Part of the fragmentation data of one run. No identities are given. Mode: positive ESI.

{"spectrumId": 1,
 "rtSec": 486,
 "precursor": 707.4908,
 "data": [[707.4905,100],[705.4250,7],[313.2750,2],[211.0923,2],[704.3981,2],[367.2094,2]]}

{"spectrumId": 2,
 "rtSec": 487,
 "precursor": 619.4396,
 "data": [[540.0055,100],[619.4394,84],[477.9886,40],[558.0175,31],[455.9888,19],[475.9943,18],[393.9713,18],[415.9706,16],[413.9772,13],[331.9531,11],[289.9443,8],[541.0095,8],[290.9264,7],[457.9806,5],[125.9909,5],[351.9581,5],[269.9369,5],[333.9518,5],[353.9568,5],[395.9690,4],[329.9569,4],[311.9447,4],[349.9647,4],[309.9537,4],[291.9388,3],[416.9661,3]]}

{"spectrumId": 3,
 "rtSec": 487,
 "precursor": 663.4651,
 "data": [[663.4659,100],[661.3973,3],[661.4578,2],[311.2961,2],[660.3781,2],[445.1418,2]]}

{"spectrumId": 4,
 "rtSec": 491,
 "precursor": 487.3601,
 "data": [[487.3607,100],[375.1714,30],[319.1092,21],[263.0485,9],[376.1768,8],[320.1133,4],[431.2335,2],[264.0519,2],[321.1151,1],[432.2312,1],[305.1548,1]]}

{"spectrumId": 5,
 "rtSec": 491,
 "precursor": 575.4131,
 "data": [[575.4128,100],[531.2640,18],[573.3713,6],[532.2661,5]]}

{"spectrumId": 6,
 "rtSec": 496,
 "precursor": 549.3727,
 "data": [[549.3760,100],[509.2777,42],[547.3542,20],[319.1082,12],[375.1721,8],[510.2822,6],[546.3502,6],[431.2401,5],[109.0667,5],[323.1797,5],[376.1692,4],[223.1354,4]]}

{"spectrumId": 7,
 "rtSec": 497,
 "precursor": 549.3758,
 "data": [[549.3759,100],[509.2826,45],[547.3546,39],[510.2832,12],[546.3533,11],[375.1689,10],[298.3451,9],[453.2208,7],[546.4901,6]]}

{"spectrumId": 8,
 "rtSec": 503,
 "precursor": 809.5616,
 "data": [[809.5605,100],[184.0718,10],[552.5377,5],[807.4508,5],[807.5251,4]]}

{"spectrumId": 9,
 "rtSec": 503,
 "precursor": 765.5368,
 "data": [[765.5330,100],[184.0706,12],[763.4443,7],[762.4400,4]]}

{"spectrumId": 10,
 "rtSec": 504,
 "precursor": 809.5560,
 "data": [[809.5634,100],[184.0725,12],[806.5026,9],[807.5117,8],[389.2272,4]]}

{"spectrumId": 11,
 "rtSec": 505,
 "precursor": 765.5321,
 "data": [[765.5333,100],[184.0740,16],[763.4727,5],[422.2323,3],[746.5051,3]]}

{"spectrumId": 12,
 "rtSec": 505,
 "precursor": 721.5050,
 "data": [[721.5070,100],[719.4342,14],[718.4398,3],[531.3157,3],[177.0874,3]]}

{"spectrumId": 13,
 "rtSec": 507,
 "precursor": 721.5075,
 "data": [[721.5052,100],[719.4394,16],[184.0738,7],[125.0943,4],[519.2622,4],[718.4579,4],[205.0841,3]]}

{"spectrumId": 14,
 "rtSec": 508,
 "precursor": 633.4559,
 "data": [[633.4533,100],[631.4142,4],[631.3757,3],[205.1238,2],[283.2661,2],[518.3190,2],[199.1123,2],[333.1715,2]]}

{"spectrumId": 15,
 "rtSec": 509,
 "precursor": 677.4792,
 "data": [[677.4780,100],[675.4553,8],[200.9538,6],[351.2108,4],[469.3345,4],[675.3542,4],[674.4370,3]]}

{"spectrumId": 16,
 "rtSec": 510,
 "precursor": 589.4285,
 "data": [[589.4282,100],[411.3606,51],[587.5471,17],[412.3678,13],[429.3785,2],[519.2629,2],[317.1694,2],[163.1480,2],[235.1335,2],[587.3481,2]]}

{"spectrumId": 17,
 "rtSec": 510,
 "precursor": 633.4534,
 "data": [[633.4530,100],[631.4210,15],[333.1656,4],[353.2326,4]]}

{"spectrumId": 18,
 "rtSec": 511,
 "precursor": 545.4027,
 "data": [[545.4024,100],[171.1006,2]]}

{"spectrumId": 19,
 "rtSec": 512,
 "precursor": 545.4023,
 "data": [[545.4030,100],[543.3664,2],[123.0421,2],[543.3257,2],[147.1169,2]]}

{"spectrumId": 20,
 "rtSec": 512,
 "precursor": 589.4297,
 "data": [[589.4273,100],[411.3611,60],[587.5510,41],[412.3657,11],[317.1706,5],[558.0133,4],[197.0786,3],[229.1523,3]]}

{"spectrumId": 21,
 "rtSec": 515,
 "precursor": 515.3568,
 "data": [[515.3555,100],[457.3487,11],[513.3658,4],[458.3581,4],[313.2780,3]]}

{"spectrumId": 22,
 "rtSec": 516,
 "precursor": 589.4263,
 "data": [[589.4305,100],[587.5453,57],[317.1787,6],[209.0758,4],[587.3912,3],[167.1070,3]]}

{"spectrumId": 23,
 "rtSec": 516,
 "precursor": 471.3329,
 "data": [[471.3272,100],[413.3239,9],[369.3569,7],[363.1702,6],[307.1123,6],[121.1021,5],[125.0586,5],[95.0848,4],[107.0855,4]]}

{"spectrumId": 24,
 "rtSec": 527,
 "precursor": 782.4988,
 "data": [[782.4996,100],[184.0721,27],[779.4796,6],[779.5318,6],[133.0858,4]]}

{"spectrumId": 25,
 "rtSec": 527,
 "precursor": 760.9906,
 "data": [[760.9871,100],[184.0718,24],[759.4838,7],[758.4598,3],[185.0761,3],[232.1260,3]]}

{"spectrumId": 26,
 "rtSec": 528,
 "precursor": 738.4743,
 "data": [[738.4731,100],[735.4647,3],[736.4609,3],[133.0864,2],[549.3779,2],[89.0591,2],[221.1335,1],[283.2648,1]]}

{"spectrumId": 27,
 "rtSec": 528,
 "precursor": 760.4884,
 "data": [[760.4857,100],[184.0723,35],[757.4549,3],[133.0843,2],[757.5065,2]]}

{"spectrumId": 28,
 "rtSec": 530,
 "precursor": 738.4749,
 "data": [[738.4731,100],[735.4748,6],[736.5156,4],[283.2655,3],[89.0609,2],[227.1284,2],[245.0790,2],[393.2500,2],[133.0830,1],[736.4458,1],[134.0868,1]]}

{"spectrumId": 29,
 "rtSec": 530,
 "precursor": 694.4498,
 "data": [[694.4464,100],[691.4370,3],[309.2815,2],[311.2931,2],[133.0861,1],[226.9537,1],[692.4656,1],[648.3941,1],[135.1126,1]]}

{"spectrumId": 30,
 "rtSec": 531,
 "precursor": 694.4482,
 "data": [[694.4469,100],[691.5009,3],[692.4549,2],[691.4537,2],[311.2933,2],[133.0854,2],[177.1096,1],[309.2784,1],[226.9518,1],[89.0604,1],[166.0895,1],[691.9564,1]]}

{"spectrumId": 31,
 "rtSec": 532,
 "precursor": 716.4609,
 "data": [[716.4606,100],[713.4355,2],[133.0850,1],[672.4632,1],[672.9431,1],[227.1356,1],[195.0042,1],[125.0976,1],[184.0728,1],[283.2608,1]]}

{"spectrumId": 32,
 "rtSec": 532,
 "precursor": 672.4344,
 "data": [[672.4331,100],[283.2623,2],[133.0869,2],[669.4312,1],[171.1046,1],[89.0606,1],[166.0923,1],[670.4287,1],[177.1104,1],[657.3602,1],[188.1031,1],[305.1748,1],[284.2669,1],[111.0763,1]]}

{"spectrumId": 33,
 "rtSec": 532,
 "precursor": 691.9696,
 "data": [[689.4592,100],[690.4555,83],[133.0866,72],[309.2800,70],[177.1104,62],[89.0615,58],[689.3907,45]]}

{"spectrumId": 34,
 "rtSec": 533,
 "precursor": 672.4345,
 "data": [[672.4334,100],[89.0592,1],[227.1261,1],[144.0772,1],[669.4351,1],[133.0841,1],[670.4436,1],[216.9216,1],[99.1173,1]]}

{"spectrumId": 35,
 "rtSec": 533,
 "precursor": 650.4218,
 "data": [[650.4205,100],[647.4646,3],[648.4696,3],[647.4050,1],[648.4275,1],[133.0859,1],[177.1082,1],[124.0793,1]]}

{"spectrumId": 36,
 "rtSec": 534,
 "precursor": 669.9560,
 "data": [[311.2927,100],[283.2654,54],[667.4603,42],[667.4094,35],[133.0849,24],[312.2931,22],[166.0891,21],[667.6102,21],[666.6277,17],[401.3081,17],[310.2801,15],[216.9279,15],[89.0593,15],[651.4421,14]]}

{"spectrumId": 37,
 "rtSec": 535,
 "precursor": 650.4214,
 "data": [[650.4203,100],[647.4705,5],[648.4677,3],[647.4179,2],[648.4082,1],[177.1123,1],[531.3394,1],[89.0596,1],[166.0877,1]]}

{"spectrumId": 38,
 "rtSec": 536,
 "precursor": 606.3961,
 "data": [[606.3940,100],[603.4402,7],[604.4463,3],[283.2616,2],[133.0875,1],[604.3958,1],[89.0598,1],[200.9513,1],[311.2973,1],[124.0816,1],[177.1102,1],[147.1149,1],[567.3742,1],[144.0774,1],[359.2119,1]]}

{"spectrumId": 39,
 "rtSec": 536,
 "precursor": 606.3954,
 "data": [[606.3945,100],[603.4443,9],[604.4494,3],[283.2636,2],[604.3818,1],[177.1128,1],[133.0843,1],[144.0764,1],[255.2322,1],[282.2789,1],[603.8843,1]]}

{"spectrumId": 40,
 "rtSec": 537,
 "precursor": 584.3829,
 "data": [[584.3809,100],[123.0419,1],[89.0594,1],[323.2448,1],[581.3303,1],[133.0826,1],[582.3963,1],[333.1878,1],[251.0821,1],[102.0677,1],[177.1127,1],[581.4169,1],[209.0794,1],[245.1433,1]]}

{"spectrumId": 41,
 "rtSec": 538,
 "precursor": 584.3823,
 "data": [[584.3817,100],[283.2632,1],[133.0877,1],[89.0590,1],[311.2983,1],[137.0592,1],[582.3968,1],[159.1199,1],[581.3613,1],[581.4028,1],[223.0948,1],[300.2863,1],[177.1107,1]]}

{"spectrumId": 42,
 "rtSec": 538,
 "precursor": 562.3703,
 "data": [[562.3685,100],[559.4177,13],[310.3108,9],[282.2790,6],[560.4240,5],[299.3049,2],[261.1499,1],[283.2865,1],[559.5101,1],[133.0862,1],[281.2963,1],[89.0621,1],[309.3265,1],[505.3316,1],[293.2141,1],[327.3385,1],[359.2169,1]]}

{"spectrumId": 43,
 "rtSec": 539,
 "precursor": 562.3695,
 "data": [[562.3688,100],[559.4155,7],[310.3117,7],[282.2768,5],[560.4236,4],[559.1332,1],[299.3034,1],[560.1343,1],[133.0858,1],[559.3533,1],[311.3137,1],[327.3345,1],[283.2834,1],[166.0881,1],[261.1460,1],[333.1926,1],[281.2950,1],[177.1111,1],[559.5155,1],[517.3372,1],[144.0745,1],[301.2099,1]]}

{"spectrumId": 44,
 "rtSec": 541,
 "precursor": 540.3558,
 "data": [[540.3542,100],[355.0677,4],[537.3710,3],[223.0655,3],[285.0100,2],[287.0113,2],[538.3447,1],[225.0431,1],[356.0718,1],[299.0635,1],[538.4180,1],[465.3145,1],[256.2685,1],[281.0494,1],[377.2201,1],[133.0848,1],[177.1146,1],[357.0624,1],[169.0823,1],[537.2971,1]]}

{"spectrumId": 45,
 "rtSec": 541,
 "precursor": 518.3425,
 "data": [[518.3425,100],[515.3897,11],[516.3947,6],[89.0595,2],[299.0624,2],[128.9521,2],[133.0859,1],[516.3262,1]]}

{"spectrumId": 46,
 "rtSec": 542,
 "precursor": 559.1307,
 "data": [[559.1297,100],[357.0753,6],[557.3749,5],[237.1140,4],[313.2748,3],[191.0695,3]]}

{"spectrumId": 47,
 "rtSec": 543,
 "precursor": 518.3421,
 "data": [[518.3425,100],[515.3893,4],[209.0801,2],[516.3948,2],[299.0624,2],[123.0470,2],[515.3306,2],[195.1032,1],[153.0561,1],[97.1016,1]]}

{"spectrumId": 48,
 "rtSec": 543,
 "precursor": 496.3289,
 "data": [[496.3290,100],[494.5622,10],[158.9644,4],[133.0905,3],[175.1151,2]]}

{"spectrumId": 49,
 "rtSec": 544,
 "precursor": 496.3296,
 "data": [[496.3280,100],[494.5700,12],[313.2722,4],[493.3577,4],[159.0772,3],[439.3339,3],[125.0959,3]]}

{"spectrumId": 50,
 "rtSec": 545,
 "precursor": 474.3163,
 "data": [[474.3155,100],[472.3648,17],[251.0457,16],[471.3613,15],[329.2536,9],[307.1055,7],[472.3194,7]]}

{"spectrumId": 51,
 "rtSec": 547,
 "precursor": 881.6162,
 "data": [[881.6169,100],[879.5400,4],[545.3361,3],[351.1712,2]]}

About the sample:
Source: Homo sapiens
Acquired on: maXis
Preparation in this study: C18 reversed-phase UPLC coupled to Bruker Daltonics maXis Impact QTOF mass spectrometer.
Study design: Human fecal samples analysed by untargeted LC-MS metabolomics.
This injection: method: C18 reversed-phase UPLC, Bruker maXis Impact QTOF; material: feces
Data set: ONR - Human- QTOF
Repository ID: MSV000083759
